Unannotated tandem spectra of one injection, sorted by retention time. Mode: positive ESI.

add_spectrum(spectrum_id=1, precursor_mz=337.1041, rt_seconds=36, peak_mz=[337.1028,331.2188,322.1646,319.1232,317.1657,311.9901,302.9543,299.1492,295.9399,293.0909,281.1478,278.9672,274.1228,261.0327,250.0354,247.0620,243.0907,239.1016,238.1265,235.1384,214.8729,204.0850,193.0023,184.0944,181.9959,180.1405,168.9232,145.0139,144.9419,137.0816,136.0758,131.0801,120.0820,118.0645,106.0359,75.0462], int=[1.00,0.05,0.07,0.08,0.05,0.04,0.06,0.04,0.04,0.06,0.12,0.04,0.04,0.07,0.05,0.04,0.05,0.04,0.06,0.06,0.05,0.06,0.04,0.04,0.05,0.04,0.04,0.06,0.04,0.04,0.06,0.05,0.06,0.04,0.04,0.05])

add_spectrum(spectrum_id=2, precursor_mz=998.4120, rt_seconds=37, peak_mz=[934.7254,927.2140,921.5183,842.0994,822.6448,822.0457,820.2973,744.5611,704.2078,676.0051,663.5589,656.7361,630.9715,597.5081,586.5404,571.1562,569.2109,564.3616,550.2884,546.8660,498.0618,426.2032,381.3201,366.1318,347.1900,330.9748,252.1306,235.2550,205.0879,204.0849,187.0743,186.0761,168.0663,138.0537,126.0550,80.9488], int=[0.07,0.05,0.05,0.05,0.04,0.04,0.05,0.05,0.05,0.05,0.07,0.07,0.04,0.05,0.04,0.05,0.05,0.05,0.10,0.06,0.05,0.04,0.06,0.14,0.12,0.05,0.05,0.09,0.09,1.00,0.06,0.28,0.13,0.21,0.22,0.05])

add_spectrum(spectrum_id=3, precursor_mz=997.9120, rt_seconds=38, peak_mz=[899.4541,846.6365,822.0526,802.8925,790.4625,765.3716,757.5863,738.3892,714.2173,663.3878,648.9330,632.9083,624.2742,621.2523,614.1898,613.2144,610.0801,573.5723,530.4980,513.1658,477.0647,437.2001,379.2874,377.1782,366.1388,290.2688,272.1225,204.0847,201.1460,200.1402,186.0782,185.0923,185.0365,168.0660,138.0558,126.0536], int=[0.06,0.06,0.07,0.06,0.07,0.06,0.10,0.07,0.07,0.07,0.10,0.08,0.08,0.07,0.07,0.07,0.06,0.07,0.12,0.10,0.11,0.07,0.06,0.07,0.11,0.10,0.09,1.00,0.07,0.07,0.28,0.10,0.07,0.17,0.48,0.29])

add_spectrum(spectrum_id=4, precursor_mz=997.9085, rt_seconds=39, peak_mz=[925.3825,920.6351,871.9023,790.2404,731.4846,704.4008,684.5683,637.3335,630.9645,622.0466,603.7086,581.9725,552.2091,523.1027,519.4358,518.3675,515.2804,506.0500,486.3882,455.2187,425.0701,404.2090,367.1375,366.1471,331.1772,319.1986,275.1039,264.0881,228.1373,204.0865,188.0782,186.0810,168.0664,144.0676,138.0543,126.0562], int=[0.06,0.05,0.05,0.05,0.08,0.05,0.08,0.06,0.07,0.12,0.08,0.06,0.07,0.05,0.07,0.05,0.06,0.07,0.04,0.06,0.05,0.08,0.05,0.05,0.05,0.04,0.05,0.04,0.05,1.00,0.06,0.13,0.10,0.07,0.19,0.12])

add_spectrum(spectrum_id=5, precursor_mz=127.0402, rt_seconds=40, peak_mz=[127.0387,124.8369,109.0305,104.9694,102.9714,84.9611], int=[1.00,0.05,0.04,0.04,0.13,0.79])

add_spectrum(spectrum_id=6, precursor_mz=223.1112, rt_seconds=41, peak_mz=[223.1115,217.0652,216.9753,214.0883,204.0998,201.0045,192.1206,188.1185,177.1085,177.0369,176.1057,173.0287,164.0998,158.0959,158.0749,153.0098,152.9523,151.0366,137.1081,137.0862,127.0076,120.0827,119.0765,118.0454,110.0638], int=[0.07,0.03,0.03,0.04,0.03,0.03,0.04,0.05,0.12,0.05,1.00,0.04,0.03,0.09,0.03,0.02,0.03,0.03,0.04,0.02,0.06,0.09,0.03,0.03,0.03])

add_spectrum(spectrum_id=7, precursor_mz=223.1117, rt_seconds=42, peak_mz=[223.1123,221.0638,218.0080,216.9695,209.7900,203.0306,202.0033,198.9659,198.9185,198.1343,195.1451,177.1073,176.1057,172.0242,171.1023,170.9670,166.0905,160.1133,159.9653,158.0967,155.0032,152.9561,131.0828,130.0631,123.1182,121.0846,120.0803,119.0732,117.0605,114.9586,105.0729,103.0571], int=[0.08,0.03,0.03,0.04,0.03,0.03,0.04,0.04,0.03,0.03,0.02,0.06,1.00,0.03,0.03,0.03,0.03,0.03,0.03,0.16,0.03,0.03,0.02,0.06,0.03,0.02,0.21,0.12,0.02,0.03,0.05,0.03])

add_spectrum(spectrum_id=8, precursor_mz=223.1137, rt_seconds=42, peak_mz=[216.9728,207.2643,199.0808,195.0838,190.9642,177.1090,176.1062,162.9668,158.0958,155.0251,154.9500,144.0794,143.0743,137.0965,134.0978,131.0435,128.0719,123.1171,120.0793,119.0737,117.0725,86.9909], int=[0.03,0.02,0.03,0.02,0.02,0.05,1.00,0.02,0.07,0.02,0.02,0.02,0.05,0.03,0.03,0.02,0.03,0.03,0.07,0.05,0.04,0.02])

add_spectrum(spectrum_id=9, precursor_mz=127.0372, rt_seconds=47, peak_mz=[127.0385,118.0350,116.9905,109.0501,109.0268,84.9615,82.0639], int=[1.00,0.09,0.12,0.06,0.16,0.13,0.05])

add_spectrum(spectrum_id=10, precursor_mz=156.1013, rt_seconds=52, peak_mz=[156.1004,139.0933,138.0989,133.9761,127.9742,112.9734,106.9908,86.9767], int=[1.00,0.09,0.09,0.05,0.07,0.08,0.06,0.07])

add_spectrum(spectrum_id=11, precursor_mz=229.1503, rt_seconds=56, peak_mz=[229.1507,224.0322,204.9641,190.9241,190.0574,189.0043,185.1645,182.0773,175.0278,170.9959,155.0043,132.1006,130.0879,117.9320,116.0709,114.9686,86.0985,84.9621], int=[0.41,0.06,0.16,0.08,0.05,0.07,0.13,0.07,0.07,0.06,0.05,0.11,0.08,0.06,0.68,0.06,1.00,0.22])

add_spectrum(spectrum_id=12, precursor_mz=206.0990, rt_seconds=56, peak_mz=[206.0965,190.0728,189.0719,188.0683,170.0610,159.0918,147.0636,146.0592,144.0802,143.0723,142.0650,132.0810,130.0634,118.0656], int=[0.02,0.03,0.07,1.00,0.04,0.07,0.04,0.51,0.10,0.06,0.03,0.04,0.03,0.10])

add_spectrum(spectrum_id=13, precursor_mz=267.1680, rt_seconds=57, peak_mz=[267.1684,264.9635,258.0365,257.0238,256.9564,250.1460,249.9439,245.9779,240.0505,239.0194,235.0548,229.0380,217.0444,212.0337,211.0269,201.0011,196.0352,195.9888,193.0160,179.0690,177.0982,150.0152,138.0638,137.0611,134.0127,124.1212,120.0778,85.1079,84.9627], int=[1.00,0.07,0.10,0.19,0.06,0.42,0.08,0.09,0.08,0.08,0.06,0.05,0.06,0.06,0.40,0.08,0.07,0.08,0.32,0.05,0.05,0.10,0.08,0.37,0.06,0.08,0.07,0.11,0.10])

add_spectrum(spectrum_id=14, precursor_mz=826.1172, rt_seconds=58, peak_mz=[823.3110,719.6614,704.9413,701.2653,680.2317,674.9102,672.4146,657.2312,652.3896,647.5809,644.0229,642.5918,624.0253,623.0452,622.0317,620.4298,619.4044,599.5652,587.1787,540.0070,479.0318,414.9542,393.9706,391.9700,357.9810,329.9509,291.9372,270.9739,208.0562,205.0954,204.9720,190.0694,188.0691,149.0054,146.0607,138.0555], int=[0.07,0.06,0.07,0.07,0.06,0.06,0.07,0.07,0.07,0.08,0.10,0.08,0.06,0.17,1.00,0.07,0.06,0.07,0.06,0.21,0.09,0.07,0.07,0.10,0.09,0.06,0.07,0.10,0.06,0.32,0.08,0.07,0.24,0.06,0.10,0.06])

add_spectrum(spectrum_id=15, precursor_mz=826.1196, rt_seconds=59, peak_mz=[803.5913,760.9748,747.0031,736.4193,732.2015,714.4885,702.6813,682.3077,644.5446,644.0251,624.0208,623.0323,622.0242,583.8620,557.4517,541.0062,540.0017,539.9583,509.2651,509.1390,489.9906,467.9096,393.9796,370.9027,358.9777,325.9717,263.0765,249.0557,205.0934,190.0762,189.0709,188.0689,185.0423,157.0251,130.0694,126.0568], int=[0.07,0.07,0.08,0.08,0.09,0.10,0.09,0.08,0.07,0.15,0.09,0.08,1.00,0.09,0.09,0.08,0.13,0.10,0.07,0.07,0.12,0.08,0.11,0.08,0.08,0.08,0.08,0.07,0.56,0.08,0.08,0.37,0.08,0.16,0.10,0.08])

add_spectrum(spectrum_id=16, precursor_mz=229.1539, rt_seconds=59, peak_mz=[229.1519,226.9450,223.0092,220.0015,217.0196,207.0136,204.9626,202.9848,201.0050,197.0448,193.0180,192.1199,188.9695,186.9519,185.1638,184.0640,183.1443,183.1137,181.9482,177.0070,167.0298,158.0612,155.0009,145.9311,143.0040,136.9538,118.1067,117.0754,116.0730,116.0033,106.9518,97.0942,91.9568,87.1010,86.0985,84.0821], int=[1.00,0.06,0.07,0.05,0.06,0.03,0.10,0.05,0.06,0.06,0.07,0.06,0.09,0.06,0.05,0.08,0.04,0.06,0.09,0.05,0.05,0.04,0.04,0.04,0.05,0.05,0.04,0.05,0.70,0.06,0.04,0.04,0.05,0.05,0.70,0.06])

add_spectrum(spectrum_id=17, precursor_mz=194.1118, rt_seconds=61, peak_mz=[194.1157,190.9844,184.0440,178.0770,146.0238,135.0430,118.9186,112.0283,97.1007], int=[1.00,0.07,0.10,0.08,0.10,0.17,0.07,0.13,0.08])

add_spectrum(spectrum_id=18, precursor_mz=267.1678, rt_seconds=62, peak_mz=[267.1712,264.8866,254.1468,251.1467,250.1399,243.0697,241.9949,229.0356,219.0157,211.0211,200.0044,182.9952,177.0078,166.0801,154.9997,142.0204,137.0591,127.0384,120.0717], int=[1.00,0.05,0.07,0.18,0.54,0.06,0.08,0.05,0.09,0.06,0.11,0.09,0.05,0.06,0.08,0.09,0.95,0.12,0.07])

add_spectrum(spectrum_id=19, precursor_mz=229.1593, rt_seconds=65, peak_mz=[225.0512,205.0110,195.0800,184.1289,165.9427,163.9413,155.0812,153.9915,149.0112,147.0316,116.0706,115.9708,113.9772,86.1003], int=[0.06,0.05,0.07,0.14,0.06,0.07,0.08,0.07,0.06,0.09,1.00,0.05,0.07,0.35])

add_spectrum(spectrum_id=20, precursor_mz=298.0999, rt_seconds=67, peak_mz=[292.9873,288.8858,283.9610,282.2445,257.2495,250.9377,245.0560,243.1218,238.0069,235.1419,219.9846,197.0507,178.0377,167.0127,163.0450,147.1169,136.0613,131.0018,128.9500,119.0343,116.0670], int=[0.05,0.06,0.07,0.07,0.07,0.06,0.10,0.09,0.08,0.08,0.09,0.11,0.12,0.09,0.08,0.08,1.00,0.10,0.08,0.07,0.12])

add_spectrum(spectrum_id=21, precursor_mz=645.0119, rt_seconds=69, peak_mz=[645.0064,642.2410,641.5622,629.4609,607.8405,559.3033,555.9483,528.0115,517.9551,513.8925,501.1881,493.8990,472.8747,472.2961,467.0748,466.3041,464.9686,462.8169,437.3385,428.0251,415.9713,409.0512,397.0132,395.7831,373.9659,373.0403,270.9595,255.9261], int=[1.00,0.13,0.33,0.19,0.19,0.16,0.22,0.15,0.16,0.23,0.20,0.16,0.15,0.20,0.15,0.27,0.19,0.26,0.20,0.34,0.13,0.14,0.22,0.18,0.20,0.21,0.15,0.15])

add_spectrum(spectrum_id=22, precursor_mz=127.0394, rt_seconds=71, peak_mz=[127.0394,120.9794,114.0276,104.9780,102.9723,99.0430,97.9914,85.0273,84.9624,84.0462,81.0379], int=[1.00,0.11,0.05,0.04,0.13,0.05,0.05,0.07,0.68,0.04,0.05])

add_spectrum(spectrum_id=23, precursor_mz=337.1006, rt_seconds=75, peak_mz=[337.1013,335.1273,333.0388,331.8521,331.2159,313.2141,291.8656,280.9731,275.0469,268.0232,258.8656,240.0158,232.9253,228.1771,227.9308,215.0642,213.0119,203.0293,194.8830,166.0053,164.9874,159.0680,158.9987,158.0666,157.0654,105.0339,84.9629], int=[1.00,0.06,0.07,0.06,0.05,0.05,0.07,0.07,0.05,0.05,0.04,0.10,0.06,0.06,0.05,0.05,0.07,0.04,0.05,0.05,0.07,0.07,0.05,0.04,0.07,0.06,0.06])

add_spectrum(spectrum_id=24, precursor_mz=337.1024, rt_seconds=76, peak_mz=[337.1003,331.2173,317.1757,313.2107,311.1696,300.9822,277.9901,276.9091,268.9453,266.9247,247.2368,244.9179,240.0381,237.0339,235.0725,233.1044,226.9186,201.0306,195.0201,192.0066,177.0310,167.0140,123.0514,116.0734,99.0430,83.0615], int=[1.00,0.15,0.04,0.04,0.09,0.07,0.06,0.08,0.07,0.06,0.07,0.04,0.08,0.05,0.04,0.05,0.05,0.05,0.05,0.07,0.05,0.06,0.04,0.08,0.06,0.05])

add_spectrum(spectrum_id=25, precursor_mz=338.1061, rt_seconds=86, peak_mz=[324.8420,321.2352,319.6564,314.9590,313.2118,292.8834,290.9272,286.0546,284.7858,272.8518,269.0574,229.0404,214.0452,184.9864,172.9506,172.1450,138.9505], int=[0.53,0.49,0.44,0.49,0.65,0.81,0.47,0.56,0.81,0.44,0.58,0.49,0.47,0.42,1.00,0.53,0.47])

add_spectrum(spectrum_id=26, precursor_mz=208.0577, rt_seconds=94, peak_mz=[208.0611,190.0508,190.0154,184.9700,164.0614,163.0561,162.0537,148.0418,145.0098,136.0759,134.0629,133.0990,132.8378,116.0475], int=[0.32,0.26,0.03,0.05,0.02,0.07,1.00,0.05,0.02,0.03,0.08,0.04,0.03,0.05])

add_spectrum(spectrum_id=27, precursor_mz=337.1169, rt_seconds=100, peak_mz=[332.2230,331.2103,328.8834,328.2013,327.2405,317.0177,313.2068,312.0463,310.0545,304.1599,304.1193,303.0053,295.1897,286.9183,286.0193,278.1458,278.0429,275.0572,267.9414,259.9291,259.1281,258.1117,245.0659,243.9244,235.0150,227.9258,225.8914,215.0257,191.0370,185.0660,165.1612,163.0093,150.0389,130.9969,130.0654], int=[1.00,0.86,0.33,0.31,0.75,0.51,0.67,0.53,0.51,0.51,0.63,0.59,0.59,0.41,0.41,0.31,0.57,0.31,0.49,0.31,0.35,0.49,0.43,0.55,0.69,0.78,0.41,0.43,0.45,0.33,0.33,0.35,0.51,0.63,0.88])

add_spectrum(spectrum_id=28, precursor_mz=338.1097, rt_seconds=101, peak_mz=[338.1053,332.1492,330.9706,321.1755,317.0192,315.0059,314.9217,295.2022,272.9202,261.0358,240.9180,237.0268,234.9365,204.0790,193.8713,189.1453,156.0054,136.0108,85.1070], int=[1.00,0.11,0.11,0.18,0.12,0.11,0.16,0.13,0.10,0.13,0.17,0.17,0.15,0.09,0.09,0.14,0.13,0.11,0.14])

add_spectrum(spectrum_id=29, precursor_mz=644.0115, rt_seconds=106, peak_mz=[644.0120,641.5020,640.7598,605.2651,558.4802,539.8546,538.2082,522.7308,514.5277,502.5920,501.4273,493.0939,485.8783,485.7745,470.8917,469.2033,446.3328,414.2365,411.8968,373.0161,369.0398,364.1577,362.7805,354.0764,353.7049,326.8284,326.3567,300.9204,281.9566,270.9150,265.1061,245.1160,219.9141,203.0055,138.0584,75.0482], int=[1.00,0.13,0.06,0.06,0.07,0.08,0.09,0.11,0.07,0.06,0.06,0.09,0.06,0.07,0.07,0.05,0.07,0.06,0.11,0.07,0.05,0.07,0.09,0.08,0.11,0.06,0.06,0.08,0.05,0.07,0.08,0.06,0.05,0.05,0.14,0.07])

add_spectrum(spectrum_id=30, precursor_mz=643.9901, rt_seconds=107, peak_mz=[641.4902,641.0104,631.2695,609.2904,602.0958,601.9960,586.5660,580.0344,578.1227,571.4412,562.6676,560.9257,559.3846,545.3487,535.9064,533.0439,531.2817,525.1146,516.0970,508.9325,491.9889,483.2345,470.8955,469.1346,436.7742,431.1988,417.0394,412.7821,395.8778,368.8000,348.0127,327.0748,319.1811,273.0581,204.0866,204.0647], int=[0.52,1.00,0.37,0.43,0.25,0.45,0.45,0.41,0.38,0.37,0.31,0.28,0.30,0.30,0.25,0.28,0.37,0.28,0.28,0.44,0.28,0.25,0.32,0.25,0.32,0.30,0.44,0.29,0.32,0.34,0.26,0.39,0.34,0.31,0.32,0.26])

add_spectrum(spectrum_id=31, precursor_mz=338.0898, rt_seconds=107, peak_mz=[336.1436,336.0864,332.2138,331.2129,330.9344,319.3862,317.3070,313.2114,306.8981,305.9480,303.2383,296.9343,294.0481,286.9746,273.0259,267.9120,242.0727,241.9821,234.9900,217.8525,217.1157,211.1383,199.9808,185.0051,156.1222,155.0131,149.0083,147.0787,86.0995], int=[0.42,0.42,0.74,0.42,0.44,0.93,0.79,0.56,0.37,1.00,0.51,0.70,0.47,0.67,0.47,0.63,0.58,0.84,0.51,0.56,0.51,0.58,0.60,0.70,0.53,0.42,0.56,0.65,0.53])

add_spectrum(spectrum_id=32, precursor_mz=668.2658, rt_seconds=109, peak_mz=[623.0342,622.0325,620.5076,613.3172,597.1634,584.2067,582.1161,581.8878,576.7932,543.8099,523.0469,522.2207,522.1898,514.1998,483.0482,477.9867,461.7240,459.7888,438.1182,432.3044,427.9774,423.2622,420.9428,413.6703,394.2331,382.8779,352.8706,331.9635,325.0986,312.3573,284.1174,263.0060,246.9176,204.0813,138.0545,134.9559], int=[0.13,1.00,0.07,0.08,0.07,0.08,0.08,0.08,0.06,0.11,0.08,0.18,0.13,0.06,0.08,0.07,0.12,0.10,0.07,0.07,0.08,0.07,0.08,0.08,0.06,0.08,0.08,0.12,0.07,0.07,0.11,0.06,0.06,0.12,0.08,0.07])

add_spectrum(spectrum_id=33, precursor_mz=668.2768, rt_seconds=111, peak_mz=[663.2182,641.0089,632.7551,623.0295,622.0256,616.9733,604.2352,602.3293,561.2819,558.2104,547.2846,539.3513,527.0282,522.2374,513.7352,513.0608,489.0956,464.9209,459.8455,420.6549,413.9565,401.8653,391.8621,381.2125,319.1381,302.1126,294.1523,277.0595,247.9245,170.0495,168.0641,145.0308,138.0525,126.0599,116.0836,116.0701], int=[0.07,0.08,0.07,0.18,1.00,0.07,0.07,0.09,0.09,0.07,0.07,0.09,0.10,0.06,0.08,0.07,0.07,0.07,0.06,0.10,0.07,0.10,0.10,0.06,0.14,0.07,0.07,0.07,0.06,0.06,0.07,0.07,0.14,0.18,0.10,0.08])

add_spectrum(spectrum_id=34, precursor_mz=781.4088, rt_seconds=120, peak_mz=[781.4071,770.6982,748.2748,729.2518,713.9829,683.3833,644.0324,601.8038,597.1682,595.3232,571.4653,565.5118,553.3021,537.5209,535.9083,524.2689,508.1042,505.8792,502.7444,480.9680,430.0102,422.7236,416.9728,414.9515,414.1734,367.1879,355.1930,279.1428,270.1711,199.1065,187.1071,187.0700,186.0729,181.0941,156.0959,108.0450], int=[1.00,0.08,0.08,0.09,0.08,0.10,0.09,0.11,0.10,0.14,0.12,0.09,0.13,0.08,0.09,0.14,0.11,0.08,0.08,0.08,0.10,0.08,0.09,0.08,0.08,0.19,0.32,0.08,0.09,0.11,0.20,0.08,0.08,0.14,0.07,0.08])

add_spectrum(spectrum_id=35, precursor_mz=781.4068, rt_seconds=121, peak_mz=[781.4144,774.7913,771.0349,698.5281,684.6967,675.5331,655.3052,642.4436,632.1450,616.2341,581.5034,554.2877,553.2889,539.8351,536.2916,506.0023,492.8858,487.9659,471.9845,457.2326,380.0054,368.2104,367.1999,362.0321,359.0247,356.2061,355.1994,339.0728,328.1599,308.1012,236.1603,203.1010,199.1124,187.1070,180.0389,171.1086], int=[1.00,0.09,0.08,0.11,0.09,0.08,0.11,0.08,0.08,0.10,0.10,0.08,0.10,0.08,0.08,0.09,0.09,0.09,0.08,0.08,0.09,0.11,0.14,0.08,0.09,0.10,0.17,0.09,0.10,0.11,0.08,0.10,0.08,0.49,0.09,0.15])

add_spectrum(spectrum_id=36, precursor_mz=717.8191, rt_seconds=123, peak_mz=[714.9714,714.3771,705.3702,704.3507,654.5240,623.9387,622.0325,611.1561,589.3089,561.3024,550.1375,492.3219,486.5590,474.3373,457.3156,454.2242,443.2289,436.2489,426.2468,411.8690,367.1432,366.1382,360.1941,261.1220,254.9449,230.1183,205.0779,204.0844,187.0750,186.0757,168.0636,140.0748,139.0560,138.0558,126.0528,84.9770], int=[0.06,0.07,0.18,0.16,0.06,0.07,0.08,0.06,0.09,0.08,0.06,0.06,0.07,0.07,0.06,0.06,0.07,0.06,0.06,0.09,0.21,1.00,0.08,0.14,0.08,0.17,0.10,0.61,0.06,0.24,0.38,0.09,0.07,0.58,0.17,0.08])

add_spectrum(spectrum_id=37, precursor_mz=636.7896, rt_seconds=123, peak_mz=[617.5848,589.2908,561.2843,552.2981,538.9319,521.0883,495.1939,483.4443,481.9894,473.1981,413.8695,411.9081,399.0742,348.3453,330.7044,329.7951,271.9105,267.1007,261.1450,253.0654,243.2135,230.1127,205.0902,204.0859,204.0409,190.1192,186.0787,176.0923,144.0682,144.0519,138.0554,127.0517,126.0408,111.0470,101.9231,75.0450], int=[0.09,0.13,0.14,0.09,0.09,0.11,0.08,0.12,0.09,0.11,0.09,0.09,0.08,0.17,0.10,0.08,0.09,0.08,0.10,0.08,0.09,0.18,0.10,1.00,0.10,0.09,0.36,0.09,0.13,0.10,0.76,0.11,0.08,0.09,0.10,0.09])

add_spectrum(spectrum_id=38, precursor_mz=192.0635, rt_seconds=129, peak_mz=[192.0619,189.0078,188.9234,175.0532,174.0535,168.9386,168.9204,167.9745,165.0061,163.0309,162.0149,154.0378,152.9373,149.1280,146.0595,139.9786,135.0406,133.0993,131.9744,128.0480,120.0820,118.0687,117.0554], int=[0.09,0.03,0.03,0.07,0.48,0.04,0.04,0.13,0.06,0.03,0.03,0.04,0.05,0.04,1.00,0.03,0.04,0.05,0.04,0.03,0.04,0.05,0.03])

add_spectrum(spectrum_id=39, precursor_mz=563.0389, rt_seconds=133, peak_mz=[540.9904,540.4771,533.6913,497.4966,497.4106,494.4737,491.2808,464.6976,459.1329,451.1788,449.0584,416.0884,410.9876,377.2112,376.9413,364.0168,347.9579,345.0020,344.1403,340.0392,311.1759,295.0148,294.0158,293.0127,291.0132,272.1700,271.0290,269.1439,219.1331,218.0286,197.9691,186.0835,179.0723,156.0109,153.0303,151.0060], int=[0.03,0.03,0.03,0.03,0.04,0.04,0.03,0.04,0.02,0.02,0.03,0.02,0.03,0.03,0.02,0.03,0.04,0.19,0.03,0.04,0.02,0.05,0.11,1.00,0.03,0.05,0.05,0.03,0.04,0.05,0.03,0.03,0.03,0.03,0.03,0.03])

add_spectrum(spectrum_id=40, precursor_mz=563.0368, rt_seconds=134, peak_mz=[561.3844,550.4221,506.2176,488.4813,470.1697,454.9864,453.0205,447.0271,433.1282,385.1420,363.0075,362.8573,345.0088,311.0225,310.9950,295.1392,295.0081,294.0138,293.8554,293.0125,289.0871,271.0292,269.8568,259.9596,183.0576,156.0031,138.0563], int=[0.02,0.02,0.02,0.02,0.02,0.02,0.03,0.02,0.02,0.02,0.04,0.03,0.04,0.04,0.03,0.03,0.10,0.11,0.02,1.00,0.02,0.06,0.03,0.03,0.02,0.02,0.04])

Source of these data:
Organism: Homo sapiens
Instrument: impact
Material: feces
Time: day 0
Extract: ethanol-water (9:1)
Method: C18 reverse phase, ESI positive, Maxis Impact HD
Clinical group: healthy
Title: Malawi Legume Study
